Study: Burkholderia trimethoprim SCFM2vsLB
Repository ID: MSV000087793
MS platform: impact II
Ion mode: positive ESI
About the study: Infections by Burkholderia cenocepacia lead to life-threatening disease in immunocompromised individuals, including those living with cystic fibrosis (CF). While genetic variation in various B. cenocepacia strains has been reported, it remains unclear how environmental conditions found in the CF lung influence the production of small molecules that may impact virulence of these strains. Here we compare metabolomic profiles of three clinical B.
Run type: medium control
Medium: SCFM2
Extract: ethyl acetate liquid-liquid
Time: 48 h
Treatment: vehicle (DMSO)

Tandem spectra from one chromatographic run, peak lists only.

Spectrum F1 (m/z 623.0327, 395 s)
# m/z,norm. int.
326.230,100.0
393.971,17.6
540.006,41.8

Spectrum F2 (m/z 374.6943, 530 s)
# m/z,norm. int.
86.096,40.7
120.081,100.0
130.065,33.7
159.091,56.8
188.071,29.1
205.096,14.0
233.165,50.6
256.145,25.4
261.160,29.7

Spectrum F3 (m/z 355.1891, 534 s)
# m/z,norm. int.
70.065,19.9
120.081,100.0
130.065,15.0
159.092,28.1
166.087,35.7
256.144,18.2
261.161,16.1
335.139,9.8

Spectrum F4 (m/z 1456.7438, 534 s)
# m/z,norm. int.
256.146,7.5
261.161,4.4
284.140,12.2
358.212,8.3
449.219,29.6
488.230,50.0
516.299,7.5
544.293,12.2
709.372,45.6
748.382,100.0
1456.744,63.9

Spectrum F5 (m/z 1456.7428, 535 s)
# m/z,norm. int.
256.145,8.1
261.159,5.2
284.140,12.4
358.213,7.9
449.219,30.9
488.229,50.9
516.299,7.8
544.292,12.8
709.371,45.2
748.381,100.0
1456.747,65.5

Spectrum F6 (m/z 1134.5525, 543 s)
# m/z,norm. int.
70.065,3.6
256.145,27.2
261.160,11.9
284.140,43.5
358.213,8.6
391.178,6.1
402.218,3.2
488.230,67.3
516.300,6.8
544.294,5.1
748.380,100.0

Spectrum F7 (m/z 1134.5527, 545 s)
# m/z,norm. int.
70.065,4.4
256.145,26.3
284.140,41.5
358.213,8.2
391.178,5.4
488.230,64.6
516.298,7.9
544.293,4.9
748.381,100.0

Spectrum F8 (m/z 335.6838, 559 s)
# m/z,norm. int.
70.065,16.1
120.081,100.0
166.087,15.6
261.160,5.4

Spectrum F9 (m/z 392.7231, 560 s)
# m/z,norm. int.
70.065,21.4
120.081,100.0
166.087,31.0
167.118,3.8
183.149,5.5
210.161,3.6
217.134,10.3
245.130,6.7
313.155,12.0
358.213,3.7
375.239,5.5

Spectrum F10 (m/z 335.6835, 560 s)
# m/z,norm. int.
70.065,17.3
120.081,100.0
166.086,14.5
261.160,6.8

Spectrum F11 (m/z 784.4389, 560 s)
# m/z,norm. int.
70.065,14.4
120.081,15.8
217.134,61.0
245.129,44.0
261.161,8.8
313.155,25.4
347.247,4.9
358.215,15.1
375.241,8.5
410.209,25.8
784.437,100.0

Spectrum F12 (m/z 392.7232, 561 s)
# m/z,norm. int.
70.065,17.6
120.081,100.0
166.086,46.7
167.119,4.6
183.150,5.5
210.161,4.4
217.133,11.8
245.129,9.0
313.155,17.4
358.213,4.5
375.240,8.8

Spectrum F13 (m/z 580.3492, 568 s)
# m/z,norm. int.
70.064,3.1
120.081,5.6
217.134,12.5
245.129,10.1
313.155,4.9
376.260,100.0
410.207,5.7

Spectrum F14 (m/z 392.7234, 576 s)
# m/z,norm. int.
70.065,27.2
86.096,3.8
120.081,100.0
166.086,18.7
167.118,4.0
183.149,5.3
210.161,3.3
217.133,10.0
245.128,3.8
302.186,3.8
313.155,4.8
358.214,3.3
376.260,30.9

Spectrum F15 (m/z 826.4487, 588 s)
# m/z,norm. int.
70.065,10.8
112.077,5.3
217.134,46.7
245.129,42.5
252.172,12.3
313.155,19.6
410.206,30.3
826.448,100.0

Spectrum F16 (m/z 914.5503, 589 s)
# m/z,norm. int.
72.080,5.3
159.091,32.2
171.149,10.7
199.144,35.2
258.160,10.2
286.155,25.3
298.212,13.8
300.171,25.8
318.182,17.3
340.202,5.0
399.240,14.4
456.300,4.2
498.306,6.5
914.548,100.0

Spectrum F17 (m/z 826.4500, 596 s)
# m/z,norm. int.
70.065,19.4
120.081,19.9
157.097,84.7
217.134,75.1
233.165,17.6
245.129,65.7
252.171,24.7
261.160,17.1
270.182,12.6
304.166,13.6
313.155,32.5
410.208,51.3
417.250,10.9
826.448,100.0

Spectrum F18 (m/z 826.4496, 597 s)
# m/z,norm. int.
70.065,20.7
120.081,20.2
157.097,85.5
217.134,75.5
233.165,16.1
245.129,68.3
252.171,24.8
261.160,18.9
270.181,12.4
304.165,12.2
313.155,33.4
410.208,51.0
417.251,9.0
826.449,100.0

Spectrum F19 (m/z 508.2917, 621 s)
# m/z,norm. int.
86.096,25.6
127.086,20.4
130.065,22.0
132.102,22.8
141.102,11.4
159.092,100.0
187.087,16.5
258.161,14.3
272.176,26.7
286.156,25.9
301.155,28.1
318.181,38.2
399.239,13.9
431.265,17.0

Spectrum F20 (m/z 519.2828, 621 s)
# m/z,norm. int.
72.081,23.0
127.087,20.6
130.065,6.8
159.092,20.1
187.086,5.7
258.160,8.5
286.155,6.5
519.283,100.0

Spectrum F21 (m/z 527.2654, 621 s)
# m/z,norm. int.
130.065,41.2
159.092,31.4
377.193,5.0
470.723,8.7
527.265,100.0

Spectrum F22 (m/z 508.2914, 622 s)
# m/z,norm. int.
86.096,25.7
127.086,18.8
130.065,20.6
132.102,28.0
144.081,11.3
159.092,100.0
187.087,16.0
258.160,14.4
272.176,25.6
286.155,29.8
300.171,32.3
318.181,44.7
399.239,15.8
431.266,19.5

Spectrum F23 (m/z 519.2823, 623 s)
# m/z,norm. int.
72.080,20.1
127.086,20.1
130.065,6.3
159.092,17.7
187.087,4.5
258.161,8.3
286.156,6.7
340.164,4.7
453.248,4.1
519.282,100.0

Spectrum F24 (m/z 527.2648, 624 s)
# m/z,norm. int.
130.065,42.3
159.092,30.0
377.193,6.9
470.724,8.3
527.265,100.0

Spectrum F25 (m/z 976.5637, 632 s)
# m/z,norm. int.
86.096,3.6
127.087,7.0
159.091,26.7
261.159,22.2
272.177,10.7
286.155,53.3
300.171,24.0
318.182,23.1
374.245,9.4
399.240,21.9
447.240,14.3
518.315,4.0
546.305,4.7
976.565,100.0

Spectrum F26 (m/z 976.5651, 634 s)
# m/z,norm. int.
86.096,3.6
127.086,5.7
159.091,22.4
261.159,23.3
272.175,12.0
286.155,51.5
300.170,23.7
318.181,20.9
399.240,21.6
447.240,13.1
560.323,4.8
976.565,100.0

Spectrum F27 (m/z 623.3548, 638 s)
# m/z,norm. int.
127.087,17.9
159.092,100.0
187.087,13.5
231.113,39.3
248.139,51.2
272.175,31.7
286.155,27.0
300.171,48.7
361.222,10.7
547.301,14.8
592.325,10.8
623.353,29.8

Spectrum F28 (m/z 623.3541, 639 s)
# m/z,norm. int.
130.065,15.7
132.081,11.7
159.092,100.0
187.087,11.7
231.113,33.0
248.140,42.1
258.160,12.5
272.176,28.0
286.155,21.9
300.171,41.5
361.224,10.3
547.302,9.7
592.326,10.5
623.353,21.7

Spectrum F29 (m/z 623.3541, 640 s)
# m/z,norm. int.
130.065,18.4
132.081,12.7
159.092,100.0
187.087,14.5
231.113,37.6
248.140,44.8
258.161,14.0
272.176,32.9
286.156,24.6
300.172,46.7
361.223,9.4
547.303,10.7
592.326,10.3
623.354,26.4

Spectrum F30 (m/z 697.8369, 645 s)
# m/z,norm. int.
72.080,17.4
115.087,43.3
159.092,100.0

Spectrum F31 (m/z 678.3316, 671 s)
# m/z,norm. int.
120.081,13.1
159.092,23.0
256.146,4.3
678.330,100.0

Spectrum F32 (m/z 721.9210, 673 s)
# m/z,norm. int.
130.065,13.3
132.081,6.9
159.092,100.0
171.149,8.3
199.145,12.0
231.113,39.4
248.140,55.8
272.176,11.4
300.172,27.7
361.224,6.8
399.238,5.6
486.251,6.7
547.304,8.4
691.896,21.5

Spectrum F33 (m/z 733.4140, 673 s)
# m/z,norm. int.
72.081,40.1
130.065,13.3
159.092,82.2
171.150,94.3
199.145,100.0
231.113,46.3
248.140,26.9
258.159,6.1
286.156,10.2
300.170,11.5

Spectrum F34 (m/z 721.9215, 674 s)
# m/z,norm. int.
86.096,8.4
130.065,12.2
159.092,100.0
171.149,7.9
199.144,13.8
231.113,38.5
248.140,64.0
272.176,14.7
300.171,29.7
361.224,7.4
399.239,7.4
547.303,7.8
691.896,21.4
721.920,45.5

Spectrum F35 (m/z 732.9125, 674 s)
# m/z,norm. int.
72.081,35.6
130.065,16.1
159.092,92.1
171.149,80.9
199.144,100.0
231.113,36.0
248.140,30.1
258.161,7.3
298.214,10.2
300.171,11.4
383.206,4.5
399.241,4.8
569.285,4.0
722.423,4.3

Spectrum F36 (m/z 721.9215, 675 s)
# m/z,norm. int.
86.096,10.1
130.065,11.7
132.081,8.9
159.092,100.0
171.149,7.7
199.144,15.1
231.113,42.8
248.140,63.8
272.176,16.5
300.171,31.7
399.240,7.8
547.302,8.2
691.896,19.5
721.921,45.8

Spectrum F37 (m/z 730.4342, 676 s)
# m/z,norm. int.
72.080,38.3
130.065,19.2
159.092,97.3
171.149,90.8
199.144,100.0
231.113,48.2
272.177,13.9
300.172,14.5
721.921,19.0

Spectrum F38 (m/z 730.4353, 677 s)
# m/z,norm. int.
72.080,39.4
130.066,22.9
159.092,96.0
171.150,82.9
199.144,100.0
300.170,17.1

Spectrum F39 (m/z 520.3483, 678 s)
# m/z,norm. int.
84.044,11.5
98.060,3.7
126.055,39.9
138.055,73.0
144.066,23.5
186.077,22.8
204.087,100.0

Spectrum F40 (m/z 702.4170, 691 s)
# m/z,norm. int.
130.065,12.8
159.092,100.0
171.149,9.4
199.144,14.7
231.113,44.6
248.139,50.1
272.177,11.3
300.171,17.9
361.224,5.7
399.240,3.4
447.238,5.0
671.887,21.4
702.415,47.3

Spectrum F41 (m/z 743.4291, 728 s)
# m/z,norm. int.
72.080,38.2
114.091,4.7
159.092,51.8
241.155,100.0
248.140,33.3
272.175,19.1
300.171,34.3
312.229,9.3
340.224,74.5
413.253,9.0
486.252,12.0
526.303,16.9
639.388,10.4
712.902,9.6

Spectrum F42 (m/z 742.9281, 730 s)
# m/z,norm. int.
72.081,35.7
159.092,51.6
231.113,24.1
241.155,100.0
248.140,37.7
272.176,18.4
300.171,37.0
340.223,78.1
413.254,7.4
486.250,11.7
526.303,16.5
639.386,8.8
712.401,11.3
742.925,23.5

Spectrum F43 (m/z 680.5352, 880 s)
# m/z,norm. int.
231.143,10.0
350.258,55.6
353.266,100.0
515.395,22.1

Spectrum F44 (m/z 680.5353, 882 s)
# m/z,norm. int.
231.143,9.2
350.258,56.7
353.266,100.0
354.270,14.2
515.396,22.4

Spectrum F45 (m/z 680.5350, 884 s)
# m/z,norm. int.
231.143,9.0
350.258,50.5
353.266,100.0
515.395,22.0

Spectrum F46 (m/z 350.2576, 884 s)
# m/z,norm. int.
71.085,8.4
95.085,10.0
112.028,34.9
131.001,100.0
295.195,55.9
313.206,43.8
350.257,68.2

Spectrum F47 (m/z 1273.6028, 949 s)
# m/z,norm. int.
581.244,42.6
637.306,100.0
1273.604,48.0

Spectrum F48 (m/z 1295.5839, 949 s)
# m/z,norm. int.
637.305,10.5
659.288,100.0
660.291,35.1
974.943,4.0
977.937,13.7
1293.586,13.5
1295.584,40.1

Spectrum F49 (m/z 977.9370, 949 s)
# m/z,norm. int.
637.305,12.0
659.287,100.0
660.292,35.4
974.934,16.4
977.938,66.8

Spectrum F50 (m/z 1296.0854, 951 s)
# m/z,norm. int.
637.306,8.0
659.288,100.0
660.291,34.4
661.294,6.9
977.938,14.5
1293.589,6.8
1294.099,4.5

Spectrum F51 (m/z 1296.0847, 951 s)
# m/z,norm. int.
637.306,4.2
659.288,100.0
659.789,3.5
660.291,35.8
661.294,7.1
977.937,10.1

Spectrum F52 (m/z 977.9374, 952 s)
# m/z,norm. int.
637.306,6.4
659.287,100.0
660.290,35.3
974.941,3.3
977.936,55.0

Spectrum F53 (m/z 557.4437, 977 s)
# m/z,norm. int.
95.085,10.9
112.028,37.2
131.002,17.1
208.140,4.9
245.159,82.6
323.225,21.8
341.237,20.2
378.289,100.0
557.442,67.3

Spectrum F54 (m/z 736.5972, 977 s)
# m/z,norm. int.
245.158,4.0
378.289,35.4
381.297,100.0
557.442,15.8

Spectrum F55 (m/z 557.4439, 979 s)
# m/z,norm. int.
71.085,5.0
95.085,7.2
112.028,31.4
245.159,84.4
341.238,21.0
378.289,100.0
415.275,27.4
557.442,61.3

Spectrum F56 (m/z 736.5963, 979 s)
# m/z,norm. int.
245.159,3.5
378.289,36.2
381.298,100.0
557.443,15.7

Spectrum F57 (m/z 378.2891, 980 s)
# m/z,norm. int.
81.070,16.2
95.085,16.4
131.001,100.0
223.048,31.4
323.226,54.9
341.236,62.3
359.245,35.6
378.289,84.5

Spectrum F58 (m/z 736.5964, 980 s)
# m/z,norm. int.
245.158,4.2
378.289,35.2
381.298,100.0
557.442,16.8

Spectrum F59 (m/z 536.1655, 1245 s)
# m/z,norm. int.
73.046,35.1
147.066,47.5
149.045,42.5
167.055,9.5
221.084,14.7
225.043,9.6
239.094,7.0
281.051,100.0
299.062,80.4
326.966,13.8
344.977,12.9
503.107,34.2
519.139,19.3
536.167,16.5
